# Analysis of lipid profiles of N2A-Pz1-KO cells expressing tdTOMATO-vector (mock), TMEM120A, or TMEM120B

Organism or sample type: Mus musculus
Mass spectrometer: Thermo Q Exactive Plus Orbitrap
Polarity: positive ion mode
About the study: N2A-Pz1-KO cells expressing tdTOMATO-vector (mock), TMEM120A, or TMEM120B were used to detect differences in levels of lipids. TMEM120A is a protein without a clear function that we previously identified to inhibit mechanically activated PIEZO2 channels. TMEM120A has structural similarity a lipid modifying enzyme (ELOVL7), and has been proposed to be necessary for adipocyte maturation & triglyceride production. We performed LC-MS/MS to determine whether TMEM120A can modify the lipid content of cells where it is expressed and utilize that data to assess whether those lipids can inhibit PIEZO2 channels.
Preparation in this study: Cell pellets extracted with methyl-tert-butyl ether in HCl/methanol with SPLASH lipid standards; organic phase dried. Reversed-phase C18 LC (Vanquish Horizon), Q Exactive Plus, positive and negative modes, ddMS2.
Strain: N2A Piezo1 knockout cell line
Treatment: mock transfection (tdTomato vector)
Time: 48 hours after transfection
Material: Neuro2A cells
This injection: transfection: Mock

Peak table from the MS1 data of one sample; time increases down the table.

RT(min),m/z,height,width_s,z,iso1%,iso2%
6.16,555.889,1.8e5,144,-,-,-
6.51,425.156,2.7e5,15,1,24,-
6.52,403.175,1.6e5,17,1,26,-
6.53,420.201,1.9e5,12,1,23,-
6.58,378.212,1.2e5,11,1,16,-
6.59,354.939,2.1e5,61,1,10,-
6.60,425.135,1.5e5,12,1,27,-
6.60,500.280,9.7e4,11,1,40,-
6.60,446.253,8.7e4,12,1,30,-
6.61,445.233,1.1e5,12,-,-,-
6.61,461.272,9.9e4,12,1,15,-
6.61,418.222,1.9e5,12,1,29,-
6.61,448.213,7.5e4,11,1,26,-
6.63,460.269,3.4e5,13,-,-,-
6.63,410.165,2.7e5,12,1,12,-
6.63,430.202,8.9e4,13,-,-,-
6.64,332.994,2.1e5,60,1,11,-
6.64,385.164,9.6e4,13,1,24,-
6.68,319.186,6.8e5,11,1,17,-
6.68,389.264,2.0e5,11,1,21,-
6.68,302.159,2.8e5,11,1,18,-
6.68,324.141,1.0e5,10,-,-,-
6.71,403.280,9.9e4,11,-,-,-
6.72,350.966,7.5e4,58,-,-,-
6.74,370.912,1.8e5,56,1,12,-
6.75,466.175,2.1e5,12,1,22,-
6.77,449.148,9.3e4,11,-,-,-
6.80,348.966,2.8e5,56,-,-,-
6.82,360.956,9.7e4,74,-,-,-
6.86,348.310,1.2e5,12,1,25,-
6.88,498.282,4.6e5,16,1,24,4
6.93,316.284,7.4e4,14,-,-,-
6.97,311.185,2.5e5,12,1,18,-
6.97,456.235,9.8e4,15,-,-,-
6.99,318.300,3.8e5,11,1,20,-
7.00,370.295,9.8e4,13,1,24,-
7.02,362.287,1.5e5,12,1,20,-
7.02,356.279,1.0e5,13,1,22,-
7.03,317.284,2.7e5,12,1,13,77
7.06,420.201,1.6e5,12,1,26,-
7.08,361.291,7.6e4,12,-,-,-
7.17,414.112,1.0e5,47,1,21,101
7.19,331.002,2.2e5,57,-,-,-
7.19,327.008,6.9e5,57,1,10,-
7.31,338.107,3.4e5,58,-,-,-
7.34,332.296,3.1e5,41,1,21,-
7.34,594.160,1.2e5,11,1,39,-
7.35,334.275,9.6e4,12,1,20,-
7.35,306.263,8.7e4,90,1,21,-
7.35,331.300,8.2e4,41,-,-,-
7.37,432.237,6.8e5,12,1,27,4
7.37,316.126,3.1e5,56,-,-,-
7.37,403.230,2.0e5,49,-,-,-
7.38,416.242,3.2e5,49,1,27,-
7.38,460.269,1.6e5,12,1,28,-
7.38,437.193,9.8e4,11,1,25,-
7.38,516.331,1.4e5,11,1,36,-
7.39,415.211,4.1e5,12,1,26,4
7.39,502.316,3.0e5,12,1,35,-
7.40,354.284,2.4e5,46,-,-,-
7.40,307.247,2.1e5,61,-,-,-
7.48,324.274,1.8e5,59,-,-,-
7.55,312.220,1.4e5,10,1,20,-
7.55,358.222,8.2e4,49,-,-,-
7.64,431.219,1.8e5,22,1,30,-
7.66,365.277,2.3e5,11,1,17,-
7.66,410.240,1.0e5,22,-,-,-
7.66,388.305,8.8e4,15,-,-,-
7.67,343.295,6.9e5,13,1,21,-
7.67,404.219,2.3e5,12,-,-,-
7.68,474.297,3.0e5,12,1,28,-
7.68,432.250,1.7e5,12,-,-,-
7.69,409.174,3.6e5,11,1,23,-
7.69,488.313,3.2e5,11,-,-,-
7.71,489.316,8.7e4,11,-,-,-
7.74,484.253,2.9e5,18,1,28,5
7.75,409.237,3.4e5,23,-,-,-
7.76,327.213,1.1e5,36,-,-,-
7.78,382.316,3.7e5,40,1,21,-
7.78,440.276,2.0e5,10,1,20,-
7.78,320.243,1.2e5,33,-,-,-
7.78,332.279,8.3e4,38,-,-,-
7.78,554.332,8.0e4,19,1,37,-
7.79,469.403,2.5e5,13,-,-,-
7.79,316.284,7.9e4,13,-,-,-
7.80,455.387,3.8e5,12,1,27,5
7.81,302.305,3.3e5,12,1,21,-
7.81,616.176,2.6e5,11,1,37,10
7.83,322.258,2.4e5,40,-,-,-
7.83,456.286,7.7e4,10,1,36,-
7.83,311.126,2.0e5,16,1,15,-
7.84,470.302,7.7e4,11,-,-,-
7.84,369.182,7.6e4,11,1,26,-
7.85,441.371,1.7e5,11,1,29,-
7.88,335.218,2.3e5,12,-,-,-
7.89,313.237,1.5e5,13,-,-,-
7.89,305.232,1.4e5,29,-,-,-
7.90,330.263,4.3e5,12,1,22,-
7.90,310.201,2.4e5,27,-,-,-
7.91,317.324,3.1e5,31,-,-,-
